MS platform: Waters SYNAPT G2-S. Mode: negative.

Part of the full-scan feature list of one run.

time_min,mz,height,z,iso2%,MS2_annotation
0.76,179.056,9.2e4,-,-,
0.76,161.045,1.2e4,-,-,
0.76,300.039,6.2e3,-,-,
0.76,260.873,5.4e3,-,-,
0.76,101.025,4.2e3,-,-,
0.76,124.991,4.2e3,-,-,
0.85,191.020,7.5e5,-,-,
0.85,111.009,4.1e5,1,-,
0.85,167.021,2.9e5,-,-,Uric acid; C5H4N4O3 [M-H]-
0.85,173.009,4.8e4,-,-,
0.85,129.019,3.4e4,1,-,
0.85,254.981,2.9e4,-,-,
0.85,243.062,1.1e4,-,-,
0.85,175.025,7.1e3,-,-,
0.85,124.007,5.3e3,-,-,
0.85,128.035,4.6e3,-,-,
0.85,119.035,3.0e3,-,-,
0.85,190.018,2.6e3,-,-,
0.91,216.909,4.0e4,-,-,
0.91,205.035,8.0e3,-,-,
0.91,336.858,7.7e3,-,-,
0.91,125.024,6.3e3,-,-,
0.91,194.927,5.7e3,-,-,
0.91,142.051,5.6e3,-,-,
0.91,218.906,3.6e3,-,-,
0.91,232.883,3.5e3,-,-,
0.91,194.960,3.2e3,-,-,
0.99,310.968,2.5e4,1,8,
0.99,130.999,5.1e3,-,-,
0.99,264.053,3.9e3,1,-,
0.99,452.898,3.2e3,-,-,
1.04,405.026,5.0e4,1,4,
1.04,427.008,1.5e4,-,-,
1.04,332.950,1.3e4,-,-,
1.04,435.956,4.2e3,-,-,
1.04,348.923,3.7e3,-,-,
1.04,546.956,3.2e3,-,-,
1.04,151.026,2.9e3,-,-,
1.10,128.035,8.4e3,-,-,
1.10,387.015,5.5e3,-,-,
1.10,249.006,3.7e3,-,-,
1.18,222.991,5.4e4,-,-,
1.18,204.981,1.4e4,1,5,C6H5O6S-
1.18,302.051,1.1e4,-,-,
1.18,240.051,9.9e3,-,-,
1.18,342.043,8.4e3,-,-,
1.18,383.118,6.9e3,-,-,
1.24,227.997,1.0e5,1,4,C8H6NO5S-
1.24,214.018,5.9e4,1,-,
1.24,165.042,1.8e4,1,-,
1.24,189.040,1.6e4,-,-,
1.24,263.022,1.5e4,1,-,
1.24,190.965,5.7e3,-,-,
1.24,221.066,5.7e3,-,-,
1.24,117.019,5.3e3,-,-,
1.24,157.014,4.9e3,-,-,
1.24,180.066,4.7e3,-,-,
1.24,148.040,4.5e3,-,-,
1.24,270.108,3.5e3,-,-,
1.24,418.108,2.9e3,-,-,
1.24,285.072,2.8e3,-,-,
1.24,209.056,2.6e3,-,-,
1.24,253.082,2.6e3,-,-,
1.32,260.023,1.2e5,1,-,C9H10NO6S-
1.32,282.004,3.1e4,-,-,
1.32,192.981,2.7e4,-,-,
1.32,147.030,9.0e3,-,-,
1.32,297.978,5.1e3,-,-,
1.38,188.986,1.3e4,-,-,
1.38,188.002,1.3e4,-,-,C6H6NO4S-
1.38,328.044,1.0e4,1,-,
1.38,258.044,6.1e3,-,-,
1.46,324.072,3.1e4,1,-,
1.46,232.028,1.7e4,1,-,
1.46,280.028,9.4e3,1,-,
1.46,161.046,7.5e3,-,-,
1.46,205.036,6.1e3,-,-,
1.46,215.997,3.0e3,-,-,
1.51,176.980,7.7e3,-,-,
1.51,147.066,5.7e3,-,-,
1.51,144.067,4.9e3,-,-,
1.57,182.045,2.3e4,1,-,
1.57,215.104,1.4e4,1,-,
1.57,138.056,1.3e4,-,-,
1.57,180.053,1.2e4,-,-,
1.57,365.134,8.0e3,1,-,
1.57,230.049,8.0e3,-,-,
1.57,142.051,7.6e3,-,-,
1.57,163.061,4.5e3,-,-,
1.65,319.066,2.8e4,1,-,
1.65,383.118,2.5e4,1,-,
1.65,197.045,2.5e4,-,-,
1.65,341.048,4.0e3,-,-,
1.65,245.114,3.6e3,-,-,
1.71,181.036,3.2e5,-,-,C6H5N4O3-
1.71,138.031,1.8e4,-,-,
1.71,219.077,6.5e3,-,-,
1.71,198.041,3.0e3,-,-,
1.71,301.056,2.8e3,-,-,
1.79,165.042,1.1e5,-,-,C6H5N4O2-
1.79,264.054,2.4e4,-,-,C9H14NO6S-
1.79,177.023,1.8e4,-,-,
1.79,382.099,1.7e4,-,-,
1.79,197.068,1.5e4,-,-,
1.79,263.022,1.3e4,-,-,
1.79,270.109,1.0e4,-,-,
1.79,191.002,9.8e3,-,-,
1.79,253.082,6.1e3,-,-,
1.79,191.056,4.8e3,-,-,
1.79,259.129,4.5e3,-,-,
1.79,144.030,3.5e3,-,-,
1.79,249.062,3.1e3,-,-,
1.79,317.050,2.6e3,-,-,
1.85,227.997,4.8e5,1,3,C8H6NO5S-
1.85,148.040,2.0e4,-,-,
1.85,315.071,8.8e3,-,-,
1.85,359.054,7.7e3,-,-,
1.85,293.088,4.4e3,-,-,
1.85,355.088,3.9e3,-,-,
1.85,164.035,3.7e3,-,-,
1.85,368.098,3.2e3,-,-,
1.93,206.997,5.0e5,-,-,C6H7O6S-
1.93,274.002,4.3e5,-,-,4-Hydroxyhippuric acid sulfate; C9H9NO7S [M-H]-
1.93,233.012,6.7e4,-,-,
1.93,278.070,4.8e4,-,-,
1.93,137.025,4.8e4,-,-,
1.93,168.031,3.3e4,-,-,
1.93,239.997,3.2e4,-,-,
1.93,232.976,2.0e4,-,-,
1.93,377.144,1.7e4,1,-,
1.93,262.987,1.6e4,-,-,
1.93,220.976,1.2e4,-,-,
1.93,357.081,8.3e3,1,-,
1.93,145.062,5.6e3,-,-,
1.93,419.154,3.0e3,-,-,
1.99,195.052,6.5e5,-,-,C7H7N4O3-
1.99,218.997,8.2e4,-,-,C7H7O6S-
1.99,204.981,7.1e4,-,-,
1.99,194.046,5.3e4,-,-,
1.99,162.056,4.7e4,-,-,
1.99,167.035,3.2e4,-,-,
1.99,258.007,2.8e4,1,-,
1.99,125.025,2.4e4,-,-,
1.99,160.040,1.6e4,1,-,
1.99,147.033,1.1e4,-,-,
1.99,150.056,1.1e4,-,-,
1.99,249.007,1.1e4,-,-,
1.99,255.992,1.0e4,-,-,
1.99,153.019,8.7e3,-,-,
1.99,366.082,6.1e3,-,-,
1.99,246.008,5.6e3,-,-,
1.99,176.035,5.5e3,-,-,
1.99,153.056,4.7e3,-,-,
1.99,328.067,4.5e3,-,-,
1.99,354.082,4.4e3,-,-,
1.99,343.101,3.4e3,-,-,
1.99,124.041,3.0e3,-,-,
1.99,131.035,2.8e3,-,-,
2.05,230.997,4.0e5,-,-,C8H7O6S-
2.05,324.072,2.5e5,-,-,
2.05,246.992,1.7e5,1,-,
2.05,338.087,7.6e4,1,-,
2.05,375.129,7.2e4,1,-,
2.05,258.991,4.6e4,-,-,
2.05,151.040,3.9e4,1,-,
2.05,343.066,3.2e4,-,-,
2.05,363.165,1.8e4,1,-,
2.05,291.018,1.7e4,-,-,
2.05,227.103,1.3e4,-,-,
2.05,193.035,1.3e4,-,-,
2.05,123.045,1.2e4,-,-,
2.05,256.028,9.8e3,-,-,
2.05,204.030,9.3e3,-,-,
2.05,389.107,8.2e3,-,-,
2.05,272.023,8.0e3,-,-,
2.05,179.035,7.8e3,-,-,
2.05,179.057,7.7e3,-,-,
2.05,277.038,7.1e3,-,-,
2.05,415.123,5.8e3,-,-,
2.05,340.069,5.7e3,-,-,
2.05,327.072,5.3e3,-,-,
2.05,292.085,5.2e3,-,-,
2.05,234.973,4.0e3,-,-,
2.05,285.145,3.9e3,-,-,
2.05,427.123,3.5e3,-,-,
2.05,187.061,3.0e3,-,-,
2.13,188.986,1.8e6,-,-,C6H5O5S-
2.13,109.029,2.5e5,-,-,
2.13,303.017,2.2e5,-,-,
2.13,121.029,9.7e4,1,-,
2.13,144.045,7.3e4,1,-,
2.13,361.149,4.1e4,1,-,
2.13,305.032,3.4e4,-,-,
2.13,157.051,2.6e4,-,-,
2.13,291.054,1.5e4,-,-,
2.13,445.206,9.9e3,1,-,
2.13,259.028,9.2e3,-,-,
2.13,543.133,8.1e3,-,-,
2.13,224.056,7.7e3,-,-,
2.13,379.160,7.2e3,1,-,
